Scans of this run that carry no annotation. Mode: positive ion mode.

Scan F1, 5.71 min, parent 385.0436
# ++++ 70-100%
153.0172
# ++ 10-30%
154.0173, 189.0907, 191.0684, 202.0985, 209.0779, 217.1272
# + 0-10%
107.0538, 109.9207, 110.0564, 131.0862, 138.0278, 140.0413, 149.0204, 151.0447, 155.0915, 155.1733, 162.0635, 163.0310, 165.0083, 173.0891, 181.0530, 185.0565, 186.1090, 187.0730, 187.1035, 197.1163, 203.0648, 211.0779, 214.0978, 248.0921, 253.0794, 284.0721, 303.2648, 344.1410, 355.2128

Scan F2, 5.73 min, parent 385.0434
# ++++ 70-100%
153.0198
# +++ 30-70%
138.1238, 141.0300, 179.1402, 230.0622, 297.0825, 329.2206
# ++ 10-30%
105.0719, 135.1182, 136.9218, 139.0375, 143.8495, 145.0667, 154.0178, 154.9380, 160.0582, 162.9390, 165.0212, 165.1082, 166.0711, 171.0712, 174.0963, 191.0649, 204.0703, 210.1308, 215.9668, 229.1574, 231.1381, 270.2172, 274.1673, 287.0860, 290.0917, 293.0825, 294.8945, 323.1710, 352.7231

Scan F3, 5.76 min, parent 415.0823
# ++++ 70-100%
133.0639
# +++ 30-70%
105.0668, 119.0830
# ++ 10-30%
101.9455, 106.0698, 113.0583, 134.0653, 136.0081, 228.7629, 231.0171, 262.9061, 295.1953, 317.1030, 370.2686, 381.7731
# + 0-10%
135.1113, 298.8621

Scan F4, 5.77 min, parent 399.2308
# ++++ 70-100%
296.2884
# +++ 30-70%
203.0452
# ++ 10-30%
111.0044, 121.0698, 125.9378, 154.0573, 167.9307, 227.0863, 263.1418, 273.0612, 273.9729, 278.0067, 297.2950, 332.2066, 343.1231, 357.1400, 369.2430, 371.1500, 379.3098, 380.2968, 386.7591, 387.0605, 397.3001
# + 0-10%
297.8102, 298.3187, 363.2137

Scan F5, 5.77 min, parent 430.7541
# ++++ 70-100%
98.9859, 311.2927
# +++ 30-70%
127.0817, 133.0579, 174.9007, 196.9321, 215.1457, 229.9535, 240.9160, 248.9395, 305.0805, 405.1617
# ++ 10-30%
179.0256, 209.1423, 210.9422
# + 0-10%
158.9597, 214.1135, 287.9770

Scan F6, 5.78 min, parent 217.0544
# ++++ 70-100%
143.0795, 145.0610, 159.0786
# +++ 30-70%
102.0501, 121.0348, 128.0731, 129.0732, 131.0475, 133.0590, 141.0719, 155.0792, 157.0634, 160.0582, 161.0569, 169.0778, 171.0783, 176.1242, 183.0828, 187.0792, 188.0769, 200.0441, 200.1318, 202.0963
# ++ 10-30%
155.0569, 156.0871, 173.0579, 173.0945, 188.9458

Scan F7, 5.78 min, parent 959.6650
# ++++ 70-100%
107.9705
# +++ 30-70%
156.9462, 165.0570, 192.9446, 217.1178, 225.8792, 319.0410, 325.1597, 344.1340, 380.1182, 385.2224, 397.1375, 422.8821, 424.0904, 429.1349, 441.1096, 451.1161, 459.1367, 468.5194, 501.0477, 514.1002, 529.4203, 593.1636, 674.0093, 703.1235, 724.2257, 748.0768, 774.4340, 807.2305, 826.2905, 935.1846, 947.2132
# ++ 10-30%
408.1357, 487.0291, 602.2333, 721.2882

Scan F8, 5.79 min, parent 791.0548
# ++++ 70-100%
407.1438
# +++ 30-70%
153.0175, 217.1196, 408.1502
# ++ 10-30%
163.0025, 219.1313, 282.1636, 423.1065, 424.1091, 425.1582, 441.1201, 442.1237, 459.1317, 460.1394
# + 0-10%
133.0648, 139.0395, 154.0191, 172.0122, 177.0896, 189.0963, 191.0307, 210.0773, 218.1366, 243.0088, 285.1502, 287.0905, 355.1329, 357.1288, 381.0889, 393.0588, 409.6529, 420.4953, 423.6560, 425.1187, 459.1682, 523.6387

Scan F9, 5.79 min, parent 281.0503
# ++++ 70-100%
187.0112, 214.0209
# +++ 30-70%
105.9776, 121.0523, 129.0050, 132.0062, 139.9943, 141.9841, 142.0719, 144.9952, 149.0191, 153.0190, 159.0350, 161.0584, 166.0096, 175.0192, 178.0098, 180.0096, 181.0418, 185.0160, 185.9973, 186.0245, 186.0979, 187.0710, 193.0579, 199.0184, 200.0727, 201.0951, 210.0269, 216.9741, 221.0070, 226.0647, 244.9793, 251.0226, 253.2601, 260.9670

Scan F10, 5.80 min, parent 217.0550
# ++++ 70-100%
143.0871, 172.0872, 187.0749
# +++ 30-70%
112.0111, 128.0641, 129.0096, 129.0652, 129.0819, 136.9241, 138.9413, 139.0516, 141.0690, 142.0743, 144.0588, 144.0979, 145.0695, 151.0730, 152.0604, 153.0141, 155.0470, 158.0739, 159.0792, 161.0625, 162.0586, 170.0211, 170.0782, 171.0839, 174.1068, 187.8913, 188.0823, 189.0827
# ++ 10-30%
101.9214, 155.0842, 174.0700, 186.1192, 202.1104

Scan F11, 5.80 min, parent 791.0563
# ++++ 70-100%
407.1449
# +++ 30-70%
441.1191
# ++ 10-30%
153.0181, 217.1223, 408.1498, 423.1121, 425.1571, 442.1183, 459.1334
# + 0-10%
149.0251, 154.0233, 177.0938, 187.0728, 191.0672, 202.1038, 209.0474, 209.0819, 218.1254, 230.1346, 243.0399, 247.0183, 259.1356, 287.0901, 288.0865, 290.8651, 301.3757, 385.1638, 391.0805, 401.0619, 407.8463, 409.1584, 410.1486, 424.1137, 444.1233, 460.1388, 617.1978

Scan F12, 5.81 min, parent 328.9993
# ++++ 70-100%
139.0376, 287.0927
# +++ 30-70%
140.0391, 142.0980, 149.0931, 160.0507, 171.1649, 175.0719, 177.0869, 181.0579, 183.0586, 199.0690, 203.0462, 213.0938, 224.0493, 233.0927, 285.1099
# ++ 10-30%
177.0287, 203.0690, 225.2814, 270.0831, 289.1637

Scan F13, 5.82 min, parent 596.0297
# ++++ 70-100%
217.1239, 441.1167
# +++ 30-70%
153.0198, 209.0808, 233.1507, 423.1060
# ++ 10-30%
104.9638, 123.8626, 139.0390, 154.0225, 154.9256, 158.1478, 178.8526, 178.9431, 186.1045, 191.0667, 192.1078, 206.9949, 215.9376, 218.1231, 243.0201, 289.3194, 299.0583, 317.1030, 326.0504, 355.1228, 357.0254, 394.0696, 397.1534, 400.1616, 409.9108, 424.1317, 445.1339, 459.1377, 468.1232, 473.1750

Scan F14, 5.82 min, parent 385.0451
# ++++ 70-100%
153.0187
# ++ 10-30%
186.1032, 191.0700, 217.1224
# + 0-10%
139.0385, 154.0216, 171.0789, 187.0746, 202.0983, 209.0806

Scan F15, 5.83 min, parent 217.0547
# ++++ 70-100%
144.0579, 171.0773, 187.0779
# +++ 30-70%
112.0384, 118.9224, 119.0418, 128.0641, 132.9064, 136.9427, 142.0766, 143.0843, 145.0647, 158.0741, 159.0746, 165.0698, 173.0578, 187.0193, 187.9922, 201.0987, 203.0877
# ++ 10-30%
115.0541, 120.9494, 139.0117, 170.0885, 173.0965, 186.1004
# + 0-10%
141.0711

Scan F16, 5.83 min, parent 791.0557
# ++++ 70-100%
165.0571, 191.0376, 407.1420
# +++ 30-70%
190.7997, 209.0444, 217.1247, 373.0982, 540.0469
# ++ 10-30%
174.9981, 175.0745, 186.1059, 192.0278, 215.9843, 218.1219, 239.0811, 348.8351, 359.1174, 362.0501, 373.1464, 375.1213, 408.1506, 423.1236, 424.1149, 424.1846, 425.1525, 426.1709, 441.1155, 441.1448, 458.2755, 460.1223, 488.3388, 526.1876, 577.1606, 636.0141, 755.2466, 756.2314

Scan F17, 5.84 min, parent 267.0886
# ++++ 70-100%
98.9843
# ++ 10-30%
194.0215, 201.1410, 203.9963, 209.0102, 229.0309
# + 0-10%
237.1374

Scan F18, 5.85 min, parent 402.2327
# ++++ 70-100%
283.2618
# +++ 30-70%
284.2664
# ++ 10-30%
95.0936, 119.0201, 119.0830, 160.9962, 176.0740, 178.0045, 226.0886, 232.9754, 244.1053, 269.0864, 277.0518, 277.1214, 282.8895, 285.2715, 305.0457, 310.3067, 386.3443
# + 0-10%
158.0151, 270.9472, 295.0585, 344.1598

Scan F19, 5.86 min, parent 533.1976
# ++++ 70-100%
236.1638, 276.9127, 343.8165
# +++ 30-70%
196.0171, 220.9351, 258.9998, 401.0818, 444.8899, 496.8820, 506.1526
# ++ 10-30%
397.9073

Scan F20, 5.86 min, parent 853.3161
# ++++ 70-100%
353.0969, 357.1288, 543.7999, 567.1776, 724.0168, 801.7321, 803.7791, 807.9956, 808.9957
# +++ 30-70%
114.8834, 298.9412, 320.9886, 341.8671, 343.0014, 344.9208, 371.1385, 418.8766, 440.1756, 481.1133, 498.2760, 515.0437, 538.6834, 546.7510, 550.8167, 593.7163, 595.1235, 625.0594, 707.0554, 804.2362, 816.6331, 823.0670
# ++ 10-30%
547.8405, 842.4795
# + 0-10%
174.8849, 597.7482, 693.4516

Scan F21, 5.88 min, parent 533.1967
# ++++ 70-100%
186.1087, 211.0667, 216.9391, 242.2401, 284.2672, 288.2068, 307.2991, 311.1173, 322.1272, 342.2685, 361.2177, 501.2172
# +++ 30-70%
155.0719, 297.9031, 324.1522, 330.4063, 379.0482, 397.0425, 401.0381, 473.3916, 531.3641
# ++ 10-30%
503.3985

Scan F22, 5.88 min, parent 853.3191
# ++++ 70-100%
135.0073, 357.1666, 375.1563, 377.9021, 471.2808, 491.0875, 618.0090, 636.9987, 851.5392
# +++ 30-70%
229.0516, 288.0818, 303.9172, 359.9441, 419.8428, 469.3299, 473.0193, 487.1963, 534.8427, 614.7725, 632.3107, 670.0524, 702.3958, 707.9398, 731.8410, 750.7796, 789.5616, 806.3773, 807.9847, 809.9984, 850.3665, 851.5857
# ++ 10-30%
301.2998, 310.1351, 433.1845, 507.0668, 851.7542

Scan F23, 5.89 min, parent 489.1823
# ++++ 70-100%
110.9101, 119.0831, 321.2455, 365.1497, 383.1628, 401.1817, 419.1702
# +++ 30-70%
121.0568, 202.0964, 320.2831, 363.2101, 376.1862, 420.1650, 428.3186, 437.1287, 437.1828, 487.1480
# ++ 10-30%
358.0736

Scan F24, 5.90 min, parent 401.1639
# ++++ 70-100%
283.2593
# +++ 30-70%
135.0096, 208.9381, 216.0225, 245.1170, 249.1154, 277.9471, 280.1847, 284.1732, 309.8547
# ++ 10-30%
125.9781, 168.9769, 285.2613, 332.2213
# + 0-10%
138.0116

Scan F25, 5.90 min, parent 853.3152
# ++++ 70-100%
107.9696, 288.9269, 380.8405, 409.2182, 427.8577, 470.7495, 807.9774
# +++ 30-70%
226.9544, 280.9181, 324.9876, 381.8860, 393.8407, 421.8434, 446.9284, 449.0636, 483.1150, 493.8214, 500.2819, 507.1340, 511.1578, 527.6681, 537.2573, 553.3579, 561.3345, 600.9010, 603.2549, 627.1763, 637.1845, 688.9102, 704.1216, 717.3225, 722.2083, 755.7011, 766.9202, 833.4865, 836.2870

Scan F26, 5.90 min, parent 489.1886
# ++++ 70-100%
222.9069, 383.1535, 419.1702
# +++ 30-70%
132.0749, 156.0847, 161.0115, 164.9420, 193.8996, 227.1283, 271.1112, 315.8144, 338.8160, 343.1085, 348.1889, 350.0482, 365.1533, 367.0931, 401.1678, 407.1755
# ++ 10-30%
187.0793, 214.1456, 296.9797, 337.3815, 339.6555, 356.1592, 363.1190, 367.1541, 375.3297, 387.1553, 400.8668, 405.1619, 419.4188, 437.1661, 437.2743, 443.3215, 487.4160

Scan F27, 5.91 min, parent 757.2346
# ++++ 70-100%
128.9531, 243.1020, 258.9135, 296.1674, 371.1672, 511.7249, 605.3195, 701.1039, 753.5197
# +++ 30-70%
170.0860, 175.9610, 288.9134, 301.0442, 350.0557, 363.9121, 373.1544, 373.1813, 397.1258, 433.1555, 443.8119, 472.0489, 474.0284, 485.4933, 500.8964, 519.2169, 525.5398, 567.1304, 579.0368, 597.0237, 607.7949, 724.8528, 736.6353, 744.7222, 749.3460
# ++ 10-30%
414.4527, 418.0015

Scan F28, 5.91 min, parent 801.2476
# ++++ 70-100%
129.9948, 156.0524, 288.8525, 335.1661, 343.1195, 343.2080, 357.1477, 383.9229, 453.8597, 470.1624, 473.8291, 512.9593, 521.0234, 743.3921
# +++ 30-70%
156.0723, 283.9350, 303.1162, 328.1202, 331.1954, 445.7973, 447.1894, 459.1923, 463.2572, 472.0631, 474.0542, 474.0789, 483.9027, 524.2539, 577.2136, 579.2859, 648.8781, 658.0359, 667.0984, 718.0477, 724.7082
# ++ 10-30%
474.4748

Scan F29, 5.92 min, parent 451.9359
# ++++ 70-100%
242.0833
# +++ 30-70%
323.0009, 339.0093, 341.0111
# ++ 10-30%
243.0878, 321.0013
# + 0-10%
193.0912, 243.0251, 244.0893, 263.9592, 274.0751, 321.9957, 324.0025, 340.0146, 342.0133, 348.0032, 349.0034, 350.9904, 351.9909, 367.0084, 369.0000, 386.1918, 450.0940

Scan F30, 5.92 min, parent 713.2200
# ++++ 70-100%
125.1017, 183.0990, 266.2113, 304.8998, 347.1509, 370.1500, 371.1798, 438.0445, 463.2506, 507.0174, 579.8607, 600.7740, 631.0899, 695.2034, 711.4602
# +++ 30-70%
171.0686, 199.0914, 207.1439, 240.0858, 245.9840, 278.8935, 293.2290, 301.6729, 333.1759, 359.1439, 404.7613, 429.2664, 439.1491, 464.2600, 472.0414, 473.0577, 480.2843, 510.1368, 569.0705, 603.3036, 642.7177

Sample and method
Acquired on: maXis
Sample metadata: material: natural product library compound MLS001158477; run type: standard; method: Bruker maXis qTOF, positive ESI, C18 reversed phase LC-MS/MS
Title: NIH Natural Products Library
